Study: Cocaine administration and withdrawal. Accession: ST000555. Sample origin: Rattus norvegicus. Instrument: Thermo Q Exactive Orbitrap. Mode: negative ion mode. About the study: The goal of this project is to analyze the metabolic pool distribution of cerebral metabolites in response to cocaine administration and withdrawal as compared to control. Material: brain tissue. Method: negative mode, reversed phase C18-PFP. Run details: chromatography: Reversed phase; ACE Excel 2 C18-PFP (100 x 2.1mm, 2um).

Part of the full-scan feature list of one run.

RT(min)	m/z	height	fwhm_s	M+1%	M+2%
2.51	351.1	3.1e4	2	25	16
2.51	912.7	1.4e4	2	35	-
2.51	450.2	1.2e4	2	-	-
2.51	245.2	1.1e4	2	-	-
2.51	884.8	8.2e3	2	56	-
2.51	502.3	7.6e3	3	-	-
2.51	834.2	7.2e3	2	-	-
2.51	515.1	7.1e3	3	-	-
2.52	126.1	1.6e4	2	-	-
2.52	954.9	7.7e3	4	-	-
2.52	862.6	7.7e3	4	74	-
2.52	884.2	7.2e3	4	-	-
2.52	265.1	6.6e3	2	-	-
2.53	954.3	9.5e3	3	55	-
2.53	284.2	9.0e3	2	-	-
2.53	220.3	5.5e3	4	-	-
2.53	221.0	3.0e4	2	16	-
2.54	214.1	1.6e4	2	-	-
2.54	543.2	1.2e4	3	45	-
2.54	144.1	9.8e3	2	-	-
2.54	661.3	6.3e3	3	-	-
2.56	427.2	8.7e3	2	-	-
2.57	389.1	3.0e4	2	-	-
2.57	576.2	9.7e3	4	-	-
2.57	441.2	8.0e3	5	42	-
2.57	429.1	6.2e3	2	35	-
2.57	538.1	6.1e3	4	-	-
2.57	265.1	8.2e3	3	-	-
2.57	619.0	8.1e3	3	-	-
2.57	407.1	5.6e3	4	-	-
2.58	215.1	1.6e4	2	23	-
2.58	385.2	1.2e4	2	32	-
2.58	259.1	1.2e4	2	22	-
2.58	373.1	1.2e4	3	-	-
2.58	478.2	7.1e3	6	-	-
2.59	486.2	3.3e4	2	27	11
2.59	657.3	9.9e3	2	-	-
2.60	436.2	1.1e4	4	-	-
2.60	901.0	7.6e3	2	-	-
2.60	841.5	5.6e3	3	-	-
